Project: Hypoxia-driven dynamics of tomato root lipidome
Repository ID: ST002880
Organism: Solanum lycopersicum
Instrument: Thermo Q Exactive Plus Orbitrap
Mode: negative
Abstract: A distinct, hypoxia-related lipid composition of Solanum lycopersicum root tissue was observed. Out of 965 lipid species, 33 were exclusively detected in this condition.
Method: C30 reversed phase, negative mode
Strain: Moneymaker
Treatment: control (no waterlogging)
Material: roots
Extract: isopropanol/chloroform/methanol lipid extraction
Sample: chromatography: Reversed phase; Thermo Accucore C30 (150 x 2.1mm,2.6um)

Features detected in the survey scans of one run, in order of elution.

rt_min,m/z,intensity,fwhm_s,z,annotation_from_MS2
0.88,142.9974,1.1e6,11,-,
0.88,325.0930,1.1e6,8,1,
0.88,233.0664,9.9e5,11,1,
0.88,129.0180,9.6e5,10,-,
0.88,348.1009,9.1e5,6,1,
0.88,240.0278,9.0e5,8,-,
0.88,159.9745,8.9e5,21,1,
0.88,264.9345,8.7e5,8,-,
0.88,491.1407,8.5e5,10,1,Gaultherin; C19H26O12 [M+HCOO]-
0.88,118.9294,8.1e5,10,-,
0.88,316.9479,6.9e5,6,-,
0.88,196.9463,6.6e5,11,-,
0.88,145.0495,6.6e5,14,-,
0.88,226.9960,6.4e5,10,-,
0.88,481.1118,6.4e5,6,1,
0.88,228.9025,6.2e5,7,-,
0.88,306.9192,5.9e5,6,-,
0.91,342.0877,4.9e6,11,1,C12H16N5O5S-
0.91,332.0591,4.5e6,10,1,
0.91,134.0459,9.5e5,13,-,
0.91,337.1506,6.4e5,11,1,
0.96,128.9583,5.6e6,13,1,
0.99,137.0232,9.8e6,8,1,
0.99,173.0810,2.6e6,13,1,
0.99,187.0968,1.8e6,13,1,
0.99,181.0498,1.1e6,13,1,
0.99,203.1283,6.9e5,8,1,
0.99,149.0233,6.6e5,11,-,
1.01,121.0282,1.3e7,8,1,
1.01,185.0811,3.1e6,8,1,
1.01,315.1274,2.1e6,10,1,
1.01,171.1017,1.6e6,10,1,
1.01,211.0970,1.5e6,6,1,
1.01,145.0859,1.3e6,8,1,
1.01,144.0443,1.2e6,8,-,
1.01,131.0701,7.3e5,8,-,
1.01,242.1760,6.4e5,6,-,
1.01,201.1126,6.2e5,8,-,C10H17O4-
1.01,215.1284,6.0e5,8,1,
1.04,221.0815,2.6e6,8,1,
1.04,241.0868,1.2e6,6,1,
1.04,138.0184,1.1e6,6,-,
1.04,329.2334,9.9e5,10,1,
1.04,159.1016,8.2e5,8,1,
1.04,481.2292,7.5e5,10,1,C21H37O12-
1.04,255.1238,6.5e5,10,-,C13H19O5-
1.07,173.1174,1.2e6,11,1,
1.12,407.1686,4.2e6,13,1,
1.12,253.1444,7.4e5,13,1,C14H21O4-
1.15,293.1759,5.3e7,6,1,
1.15,559.3307,8.4e6,5,1,
1.15,339.1811,3.1e6,6,1,C18H27O6-
1.15,587.3588,2.5e6,6,1,
1.15,236.1051,1.7e6,6,1,
1.15,309.1708,1.4e6,8,1,
1.15,221.1540,1.1e6,6,1,
1.15,187.1331,1.0e6,11,1,
1.15,387.2864,8.7e5,6,-,
1.15,220.1460,7.6e5,6,-,
1.17,265.1478,2.6e8,6,1,
1.17,531.3028,1.3e7,6,-,C24H51O8S2-
1.17,120.8998,3.0e6,8,-,
1.17,239.1285,2.2e6,10,1,
1.17,309.2071,2.2e6,10,1,
1.17,425.9896,8.5e5,6,1,
1.17,297.1529,7.7e5,6,1,
1.17,327.2178,6.8e5,18,1,
1.17,365.0727,6.2e5,5,1,
1.20,116.9057,8.2e6,8,1,
1.20,197.8071,4.4e6,6,-,
1.20,195.8101,3.6e6,6,-,
1.20,277.1841,2.8e6,6,1,
1.20,179.1068,2.3e6,14,-,
1.20,199.8042,2.1e6,6,-,
1.23,311.2228,3.1e6,11,1,C18H31O4-
1.23,134.8933,1.1e6,11,-,
1.31,174.9551,7.7e5,108,1,
1.31,311.1687,7.0e5,35,-,
1.36,100.9321,1.4e6,12,-,
1.46,132.9222,2.1e6,11,-,
1.57,132.9221,2.4e6,8,-,
1.62,293.1792,3.7e7,8,1,
1.66,100.9321,1.9e6,14,-,
1.70,291.2001,1.0e6,25,1,C15H31O3S-
1.70,325.1842,5.7e5,38,-,
1.74,190.9275,7.8e5,4,-,
1.79,116.9271,5.2e6,155,-,
1.79,132.9221,3.0e6,14,-,
1.79,116.9195,1.2e6,26,-,
1.83,100.9321,2.0e6,10,-,
1.83,421.2265,1.8e6,16,1,
1.89,116.9196,8.0e5,3,-,
1.93,100.9321,1.6e6,21,-,
1.96,132.9221,2.3e6,9,-,
1.96,666.0597,8.6e5,17,1,
1.99,564.3304,1.4e6,28,1,LPC 18:2; C26H50NO7P [M+HCOO]-
2.11,476.2780,1.9e6,23,1,C23H44NO7P [M-H]-
2.12,116.9196,7.8e5,2,-,
2.15,132.9221,2.3e6,4,-,
2.19,132.9221,2.4e6,2,-,
2.26,132.9221,2.5e6,7,-,
2.30,116.9197,7.2e5,2,-,
2.38,132.9221,2.3e6,6,-,
2.47,116.9196,7.3e5,2,-,
2.54,132.9221,2.1e6,11,-,
2.62,132.9221,2.0e6,4,-,
2.65,116.9196,6.6e5,4,-,
2.69,132.9221,2.4e6,2,-,
2.69,540.3305,2.0e6,25,1,
2.69,100.9321,1.4e6,8,-,
2.72,173.9252,8.2e5,117,-,
2.77,116.9196,7.7e5,3,-,
2.79,132.9221,2.3e6,7,-,
2.83,452.2782,2.5e6,22,1,
2.93,573.3901,1.4e6,29,1,
3.04,100.9322,1.5e6,3,-,
3.06,485.3377,2.5e6,24,1,
3.11,321.2104,3.6e6,11,1,
3.11,132.9222,2.6e6,22,-,
3.11,189.9203,1.8e6,283,-,
3.11,100.9321,1.7e6,14,-,
3.22,219.1749,1.0e7,17,-,
3.22,132.9221,2.4e6,3,-,
3.22,554.3462,7.4e5,13,1,
3.26,220.1782,1.5e6,17,1,
3.31,132.9222,2.5e6,7,-,
3.35,100.9321,1.4e6,2,-,
3.38,100.9321,1.4e6,2,-,
3.39,466.2937,6.2e5,25,1,LPE 17:0; C22H46NO7P [M-H]-
3.40,100.9321,1.6e6,10,-,
3.46,132.9222,2.8e6,35,-,
3.46,145.9300,6.3e5,297,-,
3.72,100.9321,1.7e6,12,-,
3.75,118.9228,6.4e5,7,-,
3.96,132.9222,2.7e6,5,-,
4.05,132.9222,2.5e6,5,-,
4.17,100.9322,1.6e6,4,-,
4.25,100.9321,1.8e6,6,-,
4.25,118.9228,6.6e5,55,-,
4.26,132.9222,2.9e6,9,-,
4.30,132.9221,2.6e6,4,-,
4.53,100.9321,1.9e6,17,-,
4.58,132.9222,2.9e6,30,-,
4.60,100.9321,1.9e6,21,-,
4.89,158.9744,9.0e6,27,1,
4.89,132.9221,2.6e6,3,-,
4.89,159.9745,1.1e6,28,1,
4.95,424.1559,8.4e5,21,1,
5.07,132.9221,2.8e6,11,-,
5.15,100.9321,2.0e6,20,-,
5.16,132.9221,3.0e6,3,1,
5.16,116.9195,1.1e6,160,-,
5.16,117.9272,6.1e5,354,-,
5.22,132.9221,3.0e6,4,-,
5.22,118.9228,6.9e5,32,-,
5.25,132.9221,2.7e6,4,-,
5.26,100.9321,1.6e6,8,-,
5.33,132.9221,2.6e6,2,-,
5.37,132.9221,2.6e6,2,1,
5.40,100.9321,1.9e6,17,-,
5.43,132.9221,2.8e6,4,-,
5.44,116.9196,7.6e5,2,-,
5.51,132.9221,2.7e6,3,-,
5.55,132.9221,2.7e6,5,-,
5.62,116.9196,8.5e5,2,-,
5.65,132.9221,2.8e6,5,1,
5.70,100.9321,1.7e6,18,-,
5.81,132.9221,2.7e6,5,-,
5.81,192.9280,1.0e6,621,1,
5.87,132.9221,2.6e6,6,-,
5.89,116.9196,7.5e5,2,-,
6.01,132.9221,2.3e6,6,-,
6.04,100.9321,1.6e6,2,-,
6.14,400.1557,1.5e6,19,1,
6.14,355.1582,5.7e5,19,1,
6.15,116.9196,6.8e5,3,-,
6.23,132.9221,2.5e6,13,-,
6.28,100.9321,1.7e6,14,-,
6.29,132.9221,2.7e6,9,-,
6.36,116.9196,7.7e5,2,-,
6.44,426.1716,8.4e5,17,1,
6.45,116.9196,8.9e5,2,-,
6.48,100.9321,1.8e6,12,-,
6.58,132.9221,3.0e6,15,-,
6.65,118.9228,5.9e5,28,-,
6.79,100.9321,2.1e6,44,-,
6.84,116.9195,1.1e6,39,-,
7.00,132.9221,3.2e6,25,1,
7.13,132.9221,3.1e6,15,-,
7.13,116.9195,1.1e6,9,-,
7.32,132.9221,3.0e6,2,-,
7.33,100.9321,1.9e6,4,-,
7.35,132.9221,2.9e6,7,-,
7.38,116.9196,9.1e5,2,-,
7.48,116.9195,8.8e5,3,-,
7.52,100.9321,1.8e6,4,-,
7.53,132.9221,2.8e6,7,1,
7.57,100.9321,1.6e6,8,-,
7.59,132.9221,2.5e6,2,-,
7.68,116.9196,7.9e5,2,-,
7.72,132.9221,2.6e6,5,-,
7.74,116.9196,8.6e5,3,-,
7.78,116.9195,9.6e5,3,-,
7.89,100.9321,1.9e6,15,-,
7.99,132.9221,3.9e6,15,-,
7.99,113.9248,5.7e5,6,-,
8.05,132.9221,5.0e6,4,-,
8.10,117.9349,1.1e6,13,-,
8.14,116.9196,1.6e6,6,1,
8.16,145.9224,1.7e6,170,-,
8.16,383.1895,1.1e6,15,1,
8.16,428.1870,9.3e5,15,1,
8.19,100.9321,4.4e6,16,-,
8.19,117.9272,1.2e6,62,1,
8.19,113.9248,9.6e5,16,-,
8.19,222.8777,6.3e5,63,-,
8.26,133.9223,8.3e5,51,1,
8.29,158.9743,4.2e7,37,1,
8.29,115.9193,2.1e7,62,1,
8.29,144.9222,1.4e7,172,-,
8.29,116.9271,1.0e7,62,1,
8.29,132.9221,7.6e6,30,-,
8.29,100.9321,5.4e6,21,-,
8.29,159.9745,4.7e6,37,1,
8.29,116.9195,2.4e6,48,-,
8.29,156.9799,2.1e6,37,1,
8.29,117.9349,1.4e6,16,-,
8.29,593.4058,8.6e5,9,1,
8.29,142.9278,7.1e5,37,-,
8.29,101.9323,6.4e5,36,1,
8.31,113.9248,1.0e6,11,-,
8.33,619.4214,1.4e6,18,1,
8.36,134.8933,8.5e5,17,-,
8.45,248.9602,7.3e5,31,1,
8.50,117.9349,1.1e6,29,-,
8.50,113.9248,8.6e5,8,-,
8.50,134.8936,6.5e5,4,-,
8.67,409.3111,4.3e6,8,1,
8.69,132.9221,5.5e6,7,-,
8.69,100.9321,3.4e6,25,-,
8.72,258.9006,1.1e6,36,-,
8.73,536.3720,1.6e6,8,1,
8.75,134.8933,6.3e5,20,-,
8.76,736.4923,6.1e5,7,1,C41H72NO8P [M-H]-
8.87,132.9221,4.4e6,3,-,
8.87,113.9248,5.9e5,7,-,
8.95,116.9196,1.0e6,4,-,
9.00,212.9102,1.2e6,54,-,
9.00,117.9349,6.6e5,5,-,
9.00,226.9780,7.6e5,50,-,
9.07,100.9321,1.7e6,16,-,
9.19,132.9221,2.8e6,3,-,
9.25,132.9221,2.2e6,5,-,
9.27,791.4952,8.9e5,6,1,
9.41,132.9221,1.2e6,5,-,
9.52,822.5290,5.0e6,14,1,PC 36:6; C44H76NO8P [M+HCOO]-
9.58,981.5790,2.7e6,6,1,
9.61,855.5027,1.1e6,6,1,PI 36:5; C45H77O13P [M-H]-
9.62,132.9221,1.9e6,7,-,
9.70,738.5080,1.6e6,7,1,
9.74,116.9196,6.4e5,3,-,
9.85,734.4766,4.7e6,7,1,PE 36:6; C41H70NO8P [M-H]-
9.89,355.3218,7.9e5,10,-,
9.90,158.9744,6.6e6,26,-,
9.92,116.9196,7.2e5,3,-,
9.93,132.9221,2.4e6,14,-,
10.00,112.9841,2.2e7,163,-,
10.00,144.9222,7.5e6,46,-,
10.00,116.9271,4.5e6,46,-,
10.00,132.9221,2.8e6,5,-,
10.00,116.9195,9.9e5,12,-,
10.00,145.9224,8.8e5,46,-,
10.04,212.9102,1.0e6,43,-,
10.04,767.4868,5.8e5,7,1,PG 36:5; C42H73O10P [M-H]-
10.04,100.9321,1.8e6,46,-,
10.23,115.9193,8.2e6,46,-,
10.23,116.9194,9.7e5,13,-,
10.26,158.9743,7.8e6,20,1,
10.26,159.9745,8.3e5,46,1,
10.46,132.9221,7.6e5,2,-,
10.52,786.5290,6.0e5,16,1,
10.53,824.5445,1.3e7,16,-,PC 36:5; C44H78NO8P [M+HCOO]-
10.53,826.5510,1.8e6,16,1,
10.55,825.5478,6.6e6,16,-,
10.58,132.9221,8.0e5,2,-,
10.61,819.5273,3.9e6,6,1,
10.61,831.5026,5.9e6,7,1,
10.61,857.5181,1.3e6,7,1,
10.70,132.9221,1.4e6,8,-,
10.71,693.4498,7.0e5,10,1,
10.73,564.4031,9.9e5,7,1,
10.73,100.9321,9.2e5,17,-,
10.76,808.5131,9.8e5,6,1,
10.85,132.9221,1.3e6,3,-,
10.90,100.9321,7.2e5,3,-,
10.91,132.9221,1.2e6,5,-,
10.97,736.4921,1.3e7,16,1,PE 36:5; C41H72NO8P [M-H]-
11.05,100.9321,1.0e6,8,-,
11.08,132.9221,1.7e6,10,-,
11.11,743.4868,2.3e6,9,1,PG 34:3; C40H73O10P [M-H]-
11.17,132.9221,2.1e6,5,-,
11.20,158.9743,1.0e7,28,1,
11.20,132.9221,2.2e6,3,-,
11.20,826.5295,1.5e6,9,1,
11.20,159.9745,1.1e6,28,1,
11.21,872.5192,2.0e6,17,1,
11.23,758.5420,1.2e7,9,1,C41H76NO11-
11.23,712.5341,6.5e5,7,1,
11.27,845.5180,1.5e6,9,1,PI 35:3; C44H79O13P [M-H]-
11.30,116.9194,8.2e5,16,-,
11.31,132.9221,2.4e6,10,-,
11.31,100.9321,1.4e6,16,-,
11.32,116.9271,3.8e6,29,1,
11.37,115.9192,7.3e6,29,1,
11.37,100.9321,1.6e6,9,-,
11.37,116.9194,8.4e5,8,1,
11.39,144.9222,6.2e6,27,1,
11.39,145.9224,7.1e5,27,1,
11.39,189.9202,5.8e5,15,-,
11.43,132.9221,2.3e6,4,-,
11.43,212.9101,9.1e5,9,-,
11.44,116.9195,7.1e5,5,-,
11.47,686.4765,6.3e5,13,1,
11.69,788.5446,1.0e6,17,1,PC 33:2; C41H78NO8P [M+HCOO]-
11.69,826.5602,1.4e7,15,1,
11.72,757.5023,9.1e5,6,-,
11.72,802.5511,5.7e5,15,1,
11.74,800.5446,4.5e6,16,1,PC 34:3; C42H78NO8P [M+HCOO]-
11.75,833.5182,1.2e7,6,1,PI 34:2; C43H79O13P [M-H]-
11.75,132.9221,7.1e5,10,-,
11.78,821.5424,7.2e5,7,1,
11.79,132.9221,7.6e5,3,-,
11.89,810.5289,1.3e6,6,1,
11.90,695.4655,9.8e5,14,1,PA 36:4; C39H69O8P [M-H]-
11.90,132.9221,9.5e5,6,-,
11.94,772.5577,2.1e6,7,1,C42H78NO11-
11.96,132.9221,1.1e6,10,-,
11.96,758.4975,7.0e5,9,1,PS 34:2; C40H74NO10P [M-H]-
11.97,100.9321,6.5e5,15,-,
12.02,383.3529,1.0e6,12,1,
12.15,132.9221,8.1e5,6,-,
12.21,738.5077,1.5e7,15,1,PE 36:4; C41H74NO8P [M-H]-
12.23,712.4920,6.6e6,14,1,PE 34:3; C39H72NO8P [M-H]-
12.26,745.5021,6.5e6,8,1,
12.26,100.9321,6.1e5,2,-,
12.37,840.5757,1.2e6,7,1,
12.37,132.9221,9.8e5,12,-,
12.42,814.5602,2.3e6,13,-,PC 35:3; C43H80NO8P [M+HCOO]-
12.43,815.5637,1.1e6,13,1,
12.43,132.9221,1.0e6,4,-,
12.44,847.5337,3.9e6,8,1,PI 35:2; C44H81O13P [M-H]-
12.47,132.9221,1.1e6,2,-,
12.48,700.4922,9.4e5,8,1,PE 33:2; C38H72NO8P [M-H]-
12.50,132.9221,1.3e6,2,-,
12.60,100.9321,9.4e5,14,-,
12.62,112.9841,2.1e7,30,1,
12.64,132.9221,1.6e6,8,-,
12.67,144.9222,3.7e6,30,-,
12.67,740.5462,1.9e6,8,1,
12.68,158.9743,6.3e6,20,1,
12.68,115.9192,4.9e6,29,-,
12.68,100.9321,1.0e6,10,-,
12.68,159.9745,7.3e5,20,1,
12.69,116.9271,2.6e6,29,-,
12.69,132.9221,1.6e6,4,-,
12.78,726.5079,1.3e6,15,1,C40H74NO8P [M-H]-
12.97,802.5602,1.5e7,15,1,
12.97,759.5179,1.4e6,18,1,PG 35:2; C41H77O10P [M-H]-
13.05,823.5575,5.8e5,7,1,
13.08,961.6100,5.8e5,8,1,
13.14,112.9841,1.2e7,6,-,
13.14,786.5289,1.3e6,8,1,
13.17,828.5759,2.9e6,10,1,
13.22,643.5257,2.1e6,15,1,
13.23,575.5382,7.6e6,10,1,
13.24,132.9221,8.1e5,10,-,
13.25,158.9743,3.6e6,4,-,
13.25,671.4657,1.2e6,14,1,
13.25,689.5157,9.0e5,8,1,
13.30,132.9221,9.7e5,4,-,
13.34,100.9321,6.0e5,6,-,
13.41,132.9221,8.7e5,8,-,
13.54,721.5021,1.5e6,7,1,PG 32:0; C38H75O10P [M-H]-
13.54,132.9221,7.6e5,2,-,
13.55,714.5077,2.4e7,14,1,PE 34:2; C39H74NO8P [M-H]-
13.57,132.9221,7.1e5,3,-,
13.62,132.9221,7.2e5,5,-,
13.67,740.5234,1.3e6,10,1,PE 36:3; C41H76NO8P [M-H]-
13.70,818.5821,8.6e5,11,1,
13.72,816.5756,6.3e6,11,1,PC 35:2; C43H82NO8P [M+HCOO]-
13.86,132.9221,1.2e6,9,-,
13.93,842.5912,8.8e5,12,1,
13.94,132.9221,1.1e6,2,-,
13.97,709.5516,1.3e6,8,1,
13.98,132.9221,1.1e6,3,-,
14.04,132.9221,1.4e6,10,-,
14.11,100.9321,8.1e5,26,-,
14.18,132.9221,1.2e6,5,-,
14.22,735.5180,6.4e5,16,1,PG 33:0; C39H77O10P [M-H]-
14.26,728.5233,7.8e6,14,1,PE 35:2; C40H76NO8P [M-H]-
